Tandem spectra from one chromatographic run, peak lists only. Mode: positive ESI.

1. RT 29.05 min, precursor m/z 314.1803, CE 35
134.9676	14
146.8690	6
151.9005	10
168.0237	8
193.0530	6
210.9918	3
216.1701	3
236.1463	3
250.1284	3
254.1036	4
255.0397	3
268.0016	8
268.9438	5
271.1239	6
273.0773	6
285.2067	3
285.9730	3
296.1752	100
297.0873	54
299.1758	9
300.2198	26
305.8429	5

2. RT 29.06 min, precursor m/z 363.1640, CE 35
182.8814	5
198.0971	7
200.0858	10
201.1721	38
216.0708	100
220.1086	6
221.0380	6
225.0578	28
233.8759	6
245.0549	7
265.0711	4
267.0559	7
277.0296	4
281.8590	6
291.1969	6
292.1560	7
302.8627	6
309.6803	9
317.0251	7
319.1400	25
345.1582	77
346.0631	5

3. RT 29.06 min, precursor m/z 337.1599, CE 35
157.1691	3
175.0312	4
191.0583	4
208.0502	18
219.1107	2
232.7652	2
263.0839	2
265.2824	2
276.8696	2
279.0787	2
290.9319	6
292.8880	3
301.0298	2
302.1817	1
305.0749	1
306.7373	1
309.0840	2
319.0544	32
320.1520	100
327.8242	1

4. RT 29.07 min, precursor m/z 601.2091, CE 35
210.1182	3
231.0411	5
357.0246	2
359.3812	7
403.4119	2
405.1229	5
411.2159	4
418.9827	2
424.7852	3
439.1566	100
455.2330	2
468.5155	4
469.3157	7
479.9713	3
486.4409	13
503.2124	9
535.1520	4
540.9248	3
569.1987	2
571.0766	4
583.1570	21
592.1878	8

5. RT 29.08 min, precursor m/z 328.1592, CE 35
102.9816	2
120.9673	4
129.9275	2
131.0123	8
135.1074	3
148.9676	65
164.9958	2
166.0905	2
239.0041	3
250.0604	2
268.1740	2
271.2433	2
284.2404	2
285.0431	1
285.9924	2
292.2036	4
292.9680	4
296.8828	4
310.1207	100
311.0407	18
318.6838	2
319.8285	2

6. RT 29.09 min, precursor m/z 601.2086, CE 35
185.8068	3
349.1467	3
397.3029	4
409.2021	4
417.9838	4
419.1884	5
423.0903	3
425.2420	5
439.1756	100
440.3049	9
449.7237	8
467.2763	3
469.3277	9
481.0822	3
485.7881	7
486.7246	4
502.6699	3
511.0424	5
537.0228	4
565.1373	6
583.2381	28
584.3414	6

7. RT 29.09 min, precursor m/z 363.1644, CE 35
165.2132	5
183.0088	4
201.1464	25
216.0858	100
221.2558	10
225.0858	42
234.0561	16
245.2917	4
255.1825	4
260.1173	6
277.0505	15
291.0856	4
303.1447	4
309.2659	15
311.8863	4
317.0878	9
319.0775	30
327.1397	9
331.1995	4
344.9988	72
345.9668	16
354.7716	6

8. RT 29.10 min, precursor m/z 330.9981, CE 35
150.0237	5
150.9396	6
167.9652	16
168.9569	12
185.0028	12
212.9446	27
214.1725	6
215.1796	12
253.0605	6
254.9303	6
272.2409	7
281.9962	5
285.0193	10
287.2363	12
289.9032	100
294.0591	7
295.0986	8
312.2355	53
313.1890	38
314.1330	5
321.1321	6
322.2931	7

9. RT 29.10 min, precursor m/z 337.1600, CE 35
156.9271	1
175.0695	1
190.9691	2
208.0276	17
219.0923	1
225.0773	1
273.0951	1
278.1020	2
290.9952	5
293.0520	1
301.0958	2
309.0454	5
319.9223	100
327.9861	2

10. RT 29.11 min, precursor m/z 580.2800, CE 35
166.0775	1
239.0981	100
400.8671	8
562.3261	2

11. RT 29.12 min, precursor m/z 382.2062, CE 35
131.0095	28
133.1322	8
136.1387	11
136.9828	25
139.0303	5
149.0071	16
167.1759	76
170.1292	4
184.9154	5
202.1478	27
213.0063	5
220.0187	71
224.0585	5
253.0389	5
268.9720	5
293.0239	8
310.8467	7
328.1903	8
329.1843	9
346.0596	12
346.8256	21
364.2342	100

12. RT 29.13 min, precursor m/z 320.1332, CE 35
108.9439	2
111.9971	1
139.9631	14
140.9991	11
158.0451	100
181.9862	3
200.0119	20
216.2022	1
224.1973	5
253.9735	1
261.1545	13
266.1271	5
267.1963	4
284.0589	4
302.1100	27
303.1143	6

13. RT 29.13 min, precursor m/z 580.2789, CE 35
165.9021	1
239.0293	100
400.8662	7
448.2959	1
562.1160	2
562.9383	3

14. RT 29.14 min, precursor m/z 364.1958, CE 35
138.1059	9
167.0661	25
185.2091	51
200.0882	6
202.1353	100
216.2621	23
217.2648	19
230.1104	7
235.1839	15
262.1353	15
278.1237	13
286.2955	7
289.8778	12
304.1888	23
314.8476	7
318.2920	13
320.0956	31
328.0386	9
329.8196	8
336.1296	7
346.2077	53
347.1413	17

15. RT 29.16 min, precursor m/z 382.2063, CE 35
131.0511	19
136.1021	10
137.0655	19
139.0298	4
149.0543	8
167.0108	75
202.0540	16
203.2182	4
220.0936	48
253.0050	8
292.6841	6
311.2483	7
328.3545	18
340.1768	4
346.0759	15
347.0850	9
354.2903	4
360.3205	4
364.1101	100
365.2317	9
370.0148	4
373.1923	11

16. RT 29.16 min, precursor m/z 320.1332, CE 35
108.9783	3
112.0513	1
139.9742	15
141.0430	15
158.0230	100
182.0454	4
200.1250	15
202.0418	1
216.0724	1
224.0504	4
260.8608	17
266.0526	6
266.9877	3
284.0183	4
302.0253	26
303.0015	11

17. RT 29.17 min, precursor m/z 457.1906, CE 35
144.9568	2
162.9674	5
258.8136	2
277.0605	4
281.0102	4
294.8112	2
320.2020	2
320.9097	10
324.7231	1
338.9009	16
342.1098	1
357.1197	1
383.7372	1
390.0213	1
397.8986	1
421.2553	4
426.4344	1
437.4108	3
439.1017	100
439.8968	3
447.9718	1
448.7666	2

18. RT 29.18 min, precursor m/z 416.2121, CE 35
163.0813	12
190.9688	14
209.0603	100
218.9755	4
398.2318	2
399.1295	2

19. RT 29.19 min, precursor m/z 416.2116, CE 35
163.0440	11
190.9787	12
209.0001	100
218.9175	5
254.0599	2
287.2613	1
381.1646	2
398.2428	2
399.2534	2

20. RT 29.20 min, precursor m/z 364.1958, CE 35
116.1243	6
166.8587	13
175.1877	7
185.0341	61
202.1205	100
217.2083	7
232.8884	8
265.1931	13
273.8359	9
277.9284	7
286.2480	9
293.2399	6
300.2950	7
302.2010	10
304.2020	29
310.1299	7
314.1638	12
320.0605	24
328.1537	20
332.0021	7
346.0035	46
346.8639	8

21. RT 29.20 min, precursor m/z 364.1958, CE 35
159.1936	13
166.0516	4
185.9514	8
204.1157	100
219.1949	7
237.1237	17
239.1601	9
279.0901	5
284.1776	7
300.3029	10
304.1858	13
312.0423	4
320.3848	5
322.1057	15
324.9575	14
330.1996	16
334.1626	8
338.1687	5
348.0934	62
349.0925	33
352.4154	12
357.3851	44

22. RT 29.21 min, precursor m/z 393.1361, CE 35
162.1522	3
215.0422	1
229.9550	6
231.0634	24
232.1648	8
247.1939	5
248.0737	9
265.1013	100
319.1149	5
335.2118	5
336.2417	2
376.1623	3

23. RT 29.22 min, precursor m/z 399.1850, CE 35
166.0706	4
176.9310	5
179.0645	5
213.1781	6
219.0274	36
223.2061	5
234.8894	7
236.1213	4
237.1579	28
251.1527	9
266.8025	10
281.1620	5
283.3428	10
295.0708	6
308.9882	5
322.2985	7
331.2137	5
355.2116	16
363.0313	4
371.6527	10
381.2646	100
382.4425	9

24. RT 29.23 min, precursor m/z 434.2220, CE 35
162.0268	10
167.8588	3
177.2169	2
178.9762	45
195.0034	2
202.1056	2
219.0371	45
236.8131	14
272.2430	2
287.2440	16
288.2424	2
295.1379	2
305.0687	65
308.2239	17
345.0624	14
359.2417	17
363.2037	14
371.0598	2
381.2323	100
402.4425	2
416.2580	42
417.2793	2

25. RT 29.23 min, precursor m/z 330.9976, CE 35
117.9298	4
149.9841	4
150.9830	11
168.0480	13
169.1220	12
181.9947	6
185.0260	4
212.9767	23
214.1851	4
215.2124	5
244.8492	5
252.9366	13
255.1097	4
272.1192	6
273.8273	3
284.9030	3
289.8156	100
295.0349	5
308.3197	3
312.2185	37
313.1679	27
314.0816	13

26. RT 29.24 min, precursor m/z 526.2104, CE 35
166.0423	27
167.1085	5
220.2220	5
224.9914	7
301.3268	5
307.0499	4
318.9542	6
336.2761	5
349.2615	56
350.2831	100
362.9916	8
364.1423	16
394.1744	8
397.2806	19
407.1240	5
408.1440	47
438.2990	14
462.3370	8
472.1701	7
482.1754	12
493.9363	12
508.0289	47

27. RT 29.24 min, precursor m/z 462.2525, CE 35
133.0509	2
134.9902	2
166.0824	70
192.9904	8
195.0172	5
207.1079	5
209.1137	2
219.1230	59
236.0759	3
236.9638	8
255.1645	1
257.0099	2
269.2016	4
297.1090	3
301.1215	5
311.2122	2
345.1009	17
362.9859	18
381.1023	36
389.7190	1
426.2704	7
444.1715	100

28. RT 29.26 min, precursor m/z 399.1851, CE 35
172.2029	8
178.9759	8
207.0818	9
219.2017	8
236.9408	44
267.2295	12
279.2433	16
281.0608	33
295.0664	8
298.9418	8
327.2518	9
335.9542	14
336.9487	9
353.0842	12
355.4094	9
361.6983	17
363.0764	21
380.7147	21
381.3181	100
382.3831	9
384.3134	8
385.3159	16

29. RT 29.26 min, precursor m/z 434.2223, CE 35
162.0483	5
176.8933	1
178.9684	27
195.0830	4
202.0624	2
219.0304	33
233.0268	1
236.2889	4
237.0381	6
269.0543	2
287.1904	7
305.0298	36
308.1262	6
316.0571	1
345.1390	8
359.1857	6
363.0466	17
380.4160	13
381.0346	100
398.2251	3
416.1257	35
417.1597	2

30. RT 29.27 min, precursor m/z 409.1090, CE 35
203.0801	5
213.0208	10
246.0887	10
247.0895	76
260.1898	16
261.2053	52
262.1233	6
277.2264	4
290.0129	54
291.0327	76
309.2770	4
311.2114	7
319.2667	9
343.4098	4
348.0736	4
351.1060	12
373.1660	4
379.0477	100
386.1600	4
390.3126	12
391.2439	35
400.0907	23

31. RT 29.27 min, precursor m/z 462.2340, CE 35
134.9719	3
166.0269	82
175.1591	1
176.9126	1
192.9588	3
195.1511	8
207.0127	7
208.0708	2
218.9566	75
236.7611	8
269.1167	2
275.0107	1
296.7112	9
301.0033	3
345.0987	18
363.0778	14
380.4471	4
381.0772	32
426.3044	7
444.2402	100
445.3296	3
452.6951	1

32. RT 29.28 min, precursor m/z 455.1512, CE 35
336.9673	1
437.1724	100

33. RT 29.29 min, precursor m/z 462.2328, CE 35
135.0976	3
166.0078	100
193.0290	5
195.0583	5
206.9743	5
219.0067	50
236.0919	2
236.8872	5
255.0162	2
269.0827	2
296.6793	7
301.0741	2
311.1387	2
341.2361	2
345.1026	11
363.0424	11
380.3747	2
381.1114	25
418.2243	1
426.2694	6
444.2401	76
445.1671	2

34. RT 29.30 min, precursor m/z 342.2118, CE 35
116.9088	9
134.9279	100
163.1125	2
180.0787	5
208.2372	1
248.9359	1
255.9263	2
261.0940	2
265.8199	1
267.0629	1
279.3246	2
296.1090	3
296.7623	28
299.8881	3
314.3406	3
324.2726	14
325.0840	3

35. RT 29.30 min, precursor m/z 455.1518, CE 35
437.1482	100

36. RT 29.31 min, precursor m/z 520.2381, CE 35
165.0390	15
166.0547	100
195.1222	9
246.0530	3
298.0652	3
339.9008	2
355.0237	5
356.7877	4
373.1186	3
376.1259	2
384.2186	3
388.1748	2
391.4418	3
402.1024	17
425.9144	3
445.1334	3
456.1191	3
460.0370	4
476.4962	2
484.1743	4
490.0598	4
502.1465	11

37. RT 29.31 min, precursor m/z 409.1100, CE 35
144.8451	6
213.1558	10
235.0285	5
244.0479	5
247.0659	78
260.0091	19
260.9726	21
262.1048	6
289.8253	38
291.0029	100
318.3293	9
325.9435	5
334.3192	6
335.3282	5
351.0117	8
364.3031	5
365.0912	11
373.2742	13
379.0324	82
390.1868	14
391.1621	43
400.3121	19

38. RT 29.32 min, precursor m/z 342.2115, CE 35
116.9649	8
134.9263	100
135.9496	1
163.0206	3
180.1092	4
294.2014	2
296.2293	13
296.9676	22
298.2643	1
300.0655	2
307.0748	1
322.3138	1
323.3072	3
324.2177	14
325.0458	3
332.6832	1

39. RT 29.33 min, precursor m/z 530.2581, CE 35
165.9898	100
167.0498	9
187.0641	3
245.0476	1
293.0634	2
311.1233	2
320.8200	3
328.9709	1
333.0743	2
336.2003	1
350.9371	3
365.0226	1
368.0759	1
379.2322	1
397.8154	1
411.1071	1
463.0967	1
467.2672	1
484.2598	2
494.1102	2
511.9704	29
513.0602	2

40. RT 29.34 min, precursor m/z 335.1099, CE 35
137.0202	20
137.9737	5
155.0966	2
173.0825	13
191.0183	4
204.9829	3
235.1751	3
238.0728	2
245.1940	3
248.9113	3
255.0298	3
271.1316	2
274.3219	3
277.1449	2
287.1752	3
289.2070	10
298.9924	8
304.1411	4
305.1727	2
316.0373	8
317.1306	100
318.0571	3

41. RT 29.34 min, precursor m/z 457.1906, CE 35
145.0504	3
162.9146	6
166.1125	7
213.0193	2
265.0112	3
280.2851	4
281.9604	3
293.1336	5
296.1074	11
298.2791	3
311.1816	6
312.2059	6
319.9346	9
320.7778	43
326.2324	11
338.7681	100
339.8291	5
422.1665	4
422.9859	3
438.8693	6
440.2285	71
440.8569	16

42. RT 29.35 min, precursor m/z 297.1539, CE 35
116.9818	1
134.9583	1
141.0701	1
168.1988	1
179.0121	5
181.8575	11
183.1224	2
189.1494	1
219.0270	2
237.1840	4
239.1211	2
251.1836	48
254.2816	1
255.1949	2
255.9443	1
261.2877	10
262.1466	17
269.0198	2
279.0727	100
280.1392	5
281.2157	3
288.0498	4

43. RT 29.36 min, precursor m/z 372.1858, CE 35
120.0094	4
159.9923	19
165.0539	87
166.0110	14
174.9532	7
178.1065	7
195.2029	5
210.0972	45
222.9482	9
240.0647	6
283.1016	5
294.7720	35
307.8734	18
309.9849	7
326.7386	52
327.8317	5
336.1254	6
336.9205	5
340.1003	5
342.2997	6
354.1718	100
354.8772	28

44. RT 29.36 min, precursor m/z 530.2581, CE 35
152.9911	1
165.9649	100
167.0802	7
184.9827	2
187.0571	2
210.9425	2
226.9908	1
237.0319	1
249.2239	1
292.9296	2
302.0596	1
307.2242	1
311.0766	2
332.0667	2
346.9404	1
353.7748	2
412.2177	1
452.0473	1
461.0059	1
471.1732	1
508.5541	1
511.9479	27

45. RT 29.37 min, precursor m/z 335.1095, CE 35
126.9026	2
137.0062	45
138.0300	5
155.0383	4
173.0692	11
180.1893	3
197.0014	2
213.1169	3
248.8883	3
261.0710	4
262.0803	3
275.9825	3
277.1925	4
289.1054	7
290.9497	6
299.2156	8
304.2864	3
305.2308	2
316.2541	12
317.1658	100
318.2882	3
325.2650	3

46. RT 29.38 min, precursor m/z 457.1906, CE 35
162.8472	6
166.1567	10
260.3102	4
278.3176	6
294.1335	4
296.0775	9
302.7699	3
311.7244	13
319.2729	5
320.3347	15
321.0032	59
326.3249	14
337.0912	5
338.3315	28
338.9577	91
339.8849	9
343.3988	9
411.7996	4
423.2146	4
430.2343	4
439.8101	29
440.4724	100

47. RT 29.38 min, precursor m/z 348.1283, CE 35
139.9945	5
168.0528	74
185.9627	91
210.0804	15
214.1077	2
228.0680	23
251.9528	7
264.1842	1
276.0457	1
281.9698	2
287.9255	1
294.0655	5
299.1823	2
312.0626	24
318.2630	1
329.9911	100
331.1306	2
339.3100	1

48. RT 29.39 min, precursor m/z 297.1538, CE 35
130.9979	2
141.0992	5
168.0940	3
179.0280	3
182.1208	8
213.0828	2
222.1589	2
225.2157	3
235.2191	5
237.0774	4
239.1525	5
251.0904	39
253.0180	7
255.0211	2
256.0369	7
261.3010	9
262.0205	5
265.2784	2
269.1223	4
279.0448	100
280.0939	4
281.1302	5

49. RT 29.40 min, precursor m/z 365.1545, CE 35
158.0253	8
168.0394	3
185.1348	5
186.0639	2
202.1984	3
203.1370	17
230.9826	2
242.9678	3
262.9839	2
267.9556	3
284.2533	3
286.7422	2
296.8457	5
305.0060	2
311.8686	3
319.0358	3
319.8517	4
321.2974	2
329.1928	9
347.0806	60
348.0623	100
356.3163	8

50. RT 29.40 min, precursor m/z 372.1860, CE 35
133.0141	7
136.0401	4
159.9130	39
165.0197	81
166.0443	14
190.1080	4
210.0930	27
240.1142	5
286.2731	5
294.9180	26
299.0070	7
308.1077	5
311.3504	6
326.9328	28
328.1449	9
336.0226	12
337.3211	12
354.1494	100
355.1366	14
356.0962	5
357.9153	5
363.4302	4

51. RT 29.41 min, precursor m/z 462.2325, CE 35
166.0419	99
167.0302	60
209.1396	3
218.9738	14
219.9799	22
287.1009	100
297.2729	5
298.0734	3
301.0485	26
312.2246	6
316.1035	3
329.8509	3
344.9955	16
346.1368	11
363.2265	3
364.0583	4
382.0716	18
418.9900	3
419.7337	3
427.3520	4
445.1872	59
453.7444	3

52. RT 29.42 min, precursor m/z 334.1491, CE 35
121.9708	1
137.0238	100
171.1267	2
172.0728	2
175.1191	1
180.1023	4
191.0286	2
205.1133	1
215.9753	2
216.9933	1
244.0482	1
261.1502	3
262.0654	2
274.8882	10
287.9250	3
289.1734	2
292.9621	3
304.0572	4
305.9543	1
316.1937	9
317.0460	3
324.6521	2

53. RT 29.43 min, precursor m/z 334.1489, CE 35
136.9296	100
150.8704	1
153.9487	2
171.8775	3
179.1018	2
180.0355	2
204.9530	1
232.0818	2
247.8710	1
274.9703	4
285.9913	1
288.1526	3
289.0888	2
290.0233	2
292.8694	2
298.2096	2
302.1700	1
304.1815	4
315.3843	2
316.1526	12
317.1127	3
325.0555	2

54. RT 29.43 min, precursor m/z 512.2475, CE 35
166.0515	100
217.1595	2
218.1335	1
310.9031	1
347.0727	3
350.2786	5
361.2504	2
380.4090	3
391.0895	1
394.1380	2
447.4978	3
468.3662	2
494.3840	6

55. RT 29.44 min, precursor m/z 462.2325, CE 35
134.8251	4
157.0709	2
165.9758	69
167.0885	47
193.0053	3
218.9846	9
220.0985	13
269.3134	3
272.2375	2
287.1788	100
297.8392	6
300.9999	18
333.9705	3
345.2406	5
346.1896	7
363.2657	2
382.0638	4
419.3498	4
432.2763	3
440.6978	3
445.3316	45
446.3446	5

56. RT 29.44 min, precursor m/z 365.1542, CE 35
158.1018	17
185.0783	8
186.0622	5
199.9503	2
202.1571	2
203.1062	9
230.0927	2
232.0894	2
247.1484	6
278.7973	4
303.0254	3
304.0549	5
315.2701	3
319.2218	5
321.0779	2
329.2950	2
332.6853	5
342.3814	2
347.1700	58
348.0168	100
350.7583	2
356.4153	8

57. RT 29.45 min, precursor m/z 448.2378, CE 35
131.0982	1
166.0979	8
218.9331	1
227.9423	1
252.8434	2
267.8895	3
269.1551	100
282.6938	1
286.0548	18
301.1163	3
316.2155	1
319.0386	2
326.1682	1
359.4129	2
366.3962	1
367.3045	2
373.1484	1
381.1273	2
412.1471	1
412.9286	1
430.2125	18
431.0357	9

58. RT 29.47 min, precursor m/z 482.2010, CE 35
165.9192	100
213.8352	4
233.9507	5
278.0579	5
299.3294	13
320.1084	24
335.0412	68
345.2780	3
349.8165	3
353.0654	36
363.1083	4
364.1384	19
388.9699	4
406.6839	10
407.2985	16
446.1869	6
447.1069	5
451.3065	5
454.0544	3
457.2234	5
464.0862	25
473.6711	5

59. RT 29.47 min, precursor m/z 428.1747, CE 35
145.0773	3
158.9936	3
162.9468	17
217.2185	2
230.8023	2
235.1227	2
249.1106	4
252.1063	3
266.2334	6
297.0933	3
302.7510	4
320.2062	27
320.9652	94
338.1298	7
338.8249	100
356.2228	2
375.0575	2
379.1477	2
382.9333	1
392.8072	3
410.3429	5
411.0959	3

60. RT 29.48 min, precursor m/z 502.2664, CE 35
152.0008	7
157.0618	6
166.0972	100
226.9983	9
290.0858	5
294.2064	4
336.9861	14
340.0028	42
344.2211	4
354.9940	12
366.2384	6
373.0718	34
383.8462	23
388.4777	5
397.9994	5
398.9344	5
456.3570	5
458.2314	6
466.0790	5
470.2115	12
484.2677	32
492.7252	6

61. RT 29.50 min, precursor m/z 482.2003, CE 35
166.0713	100
245.1324	3
277.9879	6
295.0511	7
302.1948	4
317.1408	2
320.0282	12
335.1551	78
350.2639	6
353.0757	21
362.1938	4
364.0762	3
378.2558	2
407.1750	6
411.3841	3
416.1718	3
438.1489	4
446.2696	7
454.4329	2
464.1094	22
464.8335	5
472.8382	7

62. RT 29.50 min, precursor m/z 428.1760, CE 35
144.9297	3
162.8668	15
177.0157	1
217.0842	5
234.9120	1
249.0974	4
266.2295	8
272.9898	1
284.8481	2
302.8683	9
306.8570	1
309.1320	2
320.1069	8
320.8635	100
338.3748	20
339.0066	78
356.2091	6
378.9757	2
387.7344	2
392.4738	2
393.2762	1
410.1662	9

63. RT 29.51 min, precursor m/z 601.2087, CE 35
216.0875	7
241.0668	9
386.2623	6
410.1641	16
419.1768	15
422.1353	11
430.2795	9
437.3541	17
439.0477	14
440.0827	100
482.2015	7
483.8595	32
486.5096	25
505.3926	6
509.4023	11
520.1984	9
527.5854	8
558.3958	7
566.2043	9
574.6684	9
584.4714	31
585.4352	9

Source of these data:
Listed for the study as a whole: Petroselinum crispum, blank sample
Instrument: LTQ-FT (Thermo Fisher Scientific)
This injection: organism: Petroselinum crispum; treatment: greenhouse grown; cultivar: Paramount
Dataset: LC-MS analysis of parsley
